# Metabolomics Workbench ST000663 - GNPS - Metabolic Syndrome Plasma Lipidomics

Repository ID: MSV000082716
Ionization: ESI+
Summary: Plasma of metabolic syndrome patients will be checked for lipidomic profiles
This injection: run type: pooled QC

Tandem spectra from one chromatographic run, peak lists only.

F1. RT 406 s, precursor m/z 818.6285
184.0731 : 13
760.5797 : 100
818.6207 : 35

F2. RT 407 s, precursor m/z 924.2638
281.0512 : 8
341.0172 : 10
355.0698 : 34
371.1011 : 34
429.0872 : 28
445.1197 : 20
503.1057 : 4
519.1360 : 4
889.2275 : 17
924.2650 : 100

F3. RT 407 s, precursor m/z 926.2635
355.0696 : 16
356.0706 : 8
357.0677 : 10
371.1010 : 15
372.1003 : 8
373.0982 : 10
429.0876 : 11
431.0856 : 10
891.2262 : 17
926.2648 : 100

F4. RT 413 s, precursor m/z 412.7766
86.0966 : 6
163.0190 : 6
319.1921 : 100
323.2247 : 10
337.2055 : 22
412.7755 : 21

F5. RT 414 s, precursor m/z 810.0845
184.0737 : 100
604.5319 : 20
625.5164 : 24
626.5170 : 66
749.5042 : 16
750.5082 : 83
786.6013 : 17
787.5786 : 6
808.5757 : 28
810.0754 : 17

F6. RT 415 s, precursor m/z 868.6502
184.0735 : 9
683.4330 : 6
685.4534 : 4
808.5686 : 4
810.5980 : 100
868.6407 : 22

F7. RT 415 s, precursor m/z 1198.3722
184.0726 : 1
786.6019 : 11
787.5983 : 16
788.6044 : 12
789.6043 : 4
789.6335 : 1
805.5688 : 2
824.5533 : 2
1056.2324 : 1
1198.3667 : 100

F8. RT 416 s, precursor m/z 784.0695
124.9999 : 5
184.0732 : 100
185.0791 : 5
600.5116 : 22
625.5253 : 3
762.5870 : 13
762.6287 : 4
763.5966 : 9
780.5425 : 8
784.0745 : 8

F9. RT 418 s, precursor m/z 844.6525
184.0729 : 11
786.5958 : 100
844.6459 : 20

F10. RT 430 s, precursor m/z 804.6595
184.0731 : 22
413.2640 : 65
414.2688 : 56
574.5181 : 6
744.2123 : 6
744.5821 : 4
745.4513 : 5
745.5187 : 3
746.6014 : 100
746.6542 : 4

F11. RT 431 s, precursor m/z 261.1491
98.9763 : 100
98.9984 : 6
99.9787 : 29
116.9834 : 3
141.0093 : 11
159.0005 : 4

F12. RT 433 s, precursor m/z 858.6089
184.0708 : 9
675.5182 : 5
763.4881 : 3
775.5385 : 3
784.5848 : 3
799.5023 : 11
799.5394 : 9
800.6045 : 64
800.6375 : 15
858.5962 : 100

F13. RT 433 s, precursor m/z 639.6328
88.1135 : 31
264.2648 : 13
510.2141 : 4
534.5289 : 21
552.5355 : 8
622.3148 : 10
622.3782 : 4
639.6333 : 100

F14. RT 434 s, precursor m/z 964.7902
413.2651 : 17
574.5148 : 100
964.7809 : 45

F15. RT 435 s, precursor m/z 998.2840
281.0505 : 8
341.0173 : 8
355.0690 : 29
371.1004 : 32
429.0866 : 23
445.1182 : 21
503.1045 : 12
519.1345 : 4
963.2455 : 18
998.2811 : 100

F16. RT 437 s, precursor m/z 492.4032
102.1292 : 100
251.0437 : 10
307.1082 : 20
363.1679 : 45
419.2299 : 33
419.2530 : 15
475.2936 : 43
492.3997 : 34

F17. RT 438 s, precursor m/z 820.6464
184.0733 : 46
281.0513 : 4
650.5898 : 5
758.5038 : 44
760.5048 : 10
761.5406 : 13
761.5552 : 20
761.5889 : 7
762.5936 : 100
807.6153 : 8

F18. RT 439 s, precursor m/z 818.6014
613.5432 : 2
635.5307 : 3
635.6185 : 2
758.4941 : 21
759.5227 : 20
759.6065 : 4
760.5732 : 3
760.6016 : 3
776.5073 : 3
818.6014 : 100

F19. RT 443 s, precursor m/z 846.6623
184.0731 : 10
788.6110 : 100

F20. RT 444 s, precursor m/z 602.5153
88.0777 : 5
88.1127 : 63
369.3565 : 8
483.3643 : 11
602.5116 : 100

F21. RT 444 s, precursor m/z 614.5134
100.1129 : 44
133.0892 : 4
281.0132 : 45
281.0425 : 16
309.0538 : 17
563.3344 : 100
563.3491 : 34
579.3744 : 23
579.4031 : 23
597.3792 : 94

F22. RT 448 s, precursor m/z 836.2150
355.0674 : 14
356.0653 : 7
357.0638 : 10
371.1041 : 13
373.0966 : 12
430.0858 : 7
447.1161 : 4
652.5919 : 9
776.5844 : 5
836.2098 : 100

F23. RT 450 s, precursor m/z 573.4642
59.0627 : 31
182.1930 : 5
183.1906 : 5
300.2771 : 1
413.2637 : 2
453.1222 : 2
573.4655 : 100

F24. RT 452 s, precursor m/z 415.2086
88.1135 : 4
301.1274 : 7
415.2080 : 100

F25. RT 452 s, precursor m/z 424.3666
88.1106 : 16
133.0912 : 27
149.0204 : 35
230.2488 : 24
239.1483 : 80
259.9916 : 15
389.2844 : 14
406.2693 : 19
407.2883 : 24
407.3379 : 100

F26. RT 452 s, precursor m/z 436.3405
57.0762 : 5
149.0228 : 57
149.0372 : 7
167.0300 : 21
279.1542 : 30
391.2804 : 26
419.3186 : 46
436.3340 : 100

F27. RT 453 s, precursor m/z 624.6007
59.0625 : 23
88.1089 : 3
233.0851 : 15
234.2003 : 26
369.1361 : 25
564.2865 : 31
607.3749 : 40
624.6080 : 100

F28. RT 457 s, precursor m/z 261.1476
98.9769 : 100
99.9776 : 20
99.9871 : 3
159.0118 : 17
159.9984 : 25
160.0118 : 8
177.0070 : 4
201.0689 : 19
201.0879 : 14

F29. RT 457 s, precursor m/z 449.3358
59.0624 : 100
419.3134 : 17

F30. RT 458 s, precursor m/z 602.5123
88.0737 : 8
88.1130 : 100
